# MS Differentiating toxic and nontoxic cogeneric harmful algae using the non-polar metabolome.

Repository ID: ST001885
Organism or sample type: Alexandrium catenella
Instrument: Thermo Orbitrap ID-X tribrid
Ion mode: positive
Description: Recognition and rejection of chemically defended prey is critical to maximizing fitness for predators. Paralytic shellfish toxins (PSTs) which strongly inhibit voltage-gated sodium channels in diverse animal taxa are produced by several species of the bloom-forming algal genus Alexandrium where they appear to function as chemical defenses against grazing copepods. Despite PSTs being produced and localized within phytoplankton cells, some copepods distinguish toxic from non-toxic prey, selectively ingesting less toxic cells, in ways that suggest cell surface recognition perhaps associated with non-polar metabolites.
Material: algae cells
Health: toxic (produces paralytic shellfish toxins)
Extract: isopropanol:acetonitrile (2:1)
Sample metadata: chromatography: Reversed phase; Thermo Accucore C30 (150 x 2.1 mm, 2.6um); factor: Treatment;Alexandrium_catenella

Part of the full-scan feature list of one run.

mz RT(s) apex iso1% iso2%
809.588 229 3.0e6 50 -
793.567 229 9.9e5 - -
1070.683 230 9.0e5 - -
173.448 230 2.2e6 - -
795.574 230 2.0e6 59 -
738.528 230 1.6e6 - -
692.531 230 1.5e6 35 -
200.276 230 5.1e5 - -
173.449 231 1.9e6 - -
397.423 231 1.6e6 - -
794.203 231 1.3e6 - -
807.083 231 1.3e6 - -
798.589 231 1.1e6 66 -
808.098 231 7.7e5 - -
788.303 231 6.0e5 - -
1500.169 231 5.9e5 - -
200.277 231 5.7e5 - -
795.192 231 5.1e5 - -
1611.190 231 9.6e5 98 -
1222.886 231 9.1e5 82 -
1850.944 231 7.5e5 - -
1622.182 232 3.0e6 113 60
652.478 232 8.5e5 112 -
813.195 232 5.6e5 - -
764.567 232 4.2e5 - -
1622.683 232 8.6e5 88 -
923.680 232 7.6e5 - -
1626.215 232 7.5e5 85 -
865.571 232 7.3e5 - -
602.478 232 7.1e5 - -
747.517 232 3.8e5 - -
1481.069 233 1.9e6 133 61
728.567 233 1.6e6 - -
446.420 233 1.1e6 - -
575.503 233 4.5e5 - -
764.544 234 3.7e6 51 19
928.636 234 3.0e6 75 -
840.635 234 1.6e6 51 -
429.394 234 7.3e5 - -
945.662 234 6.4e5 - -
726.531 234 1.9e6 - -
1484.067 234 9.8e5 43 -
782.593 234 7.8e5 - -
890.573 234 7.4e5 - -
768.578 235 1.5e6 68 -
848.601 235 5.4e5 - -
718.547 235 3.6e5 - -
573.488 235 8.8e5 42 -
767.484 235 6.1e5 43 -
745.502 235 5.6e5 40 -
790.560 235 3.5e5 49 -
726.588 236 1.9e6 42 -
706.541 236 1.8e6 36 11
683.465 236 1.5e6 48 15
814.583 236 1.0e6 98 -
552.462 236 7.7e5 32 -
816.635 237 4.6e5 63 -
712.572 237 1.5e6 42 13
698.568 237 9.7e5 45 -
1096.699 237 5.0e5 53 19
768.562 237 4.7e5 38 -
806.569 238 2.5e6 55 14
839.528 238 2.0e6 49 16
952.666 238 2.0e6 71 27
987.601 238 1.3e6 57 19
675.492 238 9.1e5 45 -
558.509 238 7.7e5 38 -
493.386 238 7.4e5 23 -
862.604 238 7.0e5 55 16
861.510 238 4.8e5 61 15
471.404 239 1.7e6 25 -
488.431 239 1.2e6 32 -
832.585 239 2.9e6 54 -
895.844 239 7.1e5 46 17
822.609 239 4.1e5 34 -
953.563 239 3.7e5 52 23
752.567 240 1.6e6 49 11
815.724 240 1.2e6 - -
562.504 240 6.3e5 35 -
734.542 240 5.5e5 44 -
513.548 240 4.2e5 39 -
714.507 240 3.5e5 38 -
794.578 240 4.0e6 44 11
470.504 240 3.1e6 32 5
469.484 240 1.7e6 34 5
799.533 240 1.5e6 64 12
936.991 240 1.4e6 63 24
522.597 240 6.1e5 36 -
786.588 240 6.0e5 61 -
483.500 240 5.4e5 40 -
625.551 240 4.8e5 45 -
509.498 240 3.8e5 44 -
951.006 240 3.6e5 79 25
447.428 241 2.4e6 30 5
860.588 241 1.6e6 50 -
871.868 241 1.3e6 58 19
1296.307 241 4.7e5 87 44
498.536 241 1.3e6 34 -
882.615 241 6.5e5 44 14
654.509 241 6.2e5 48 -
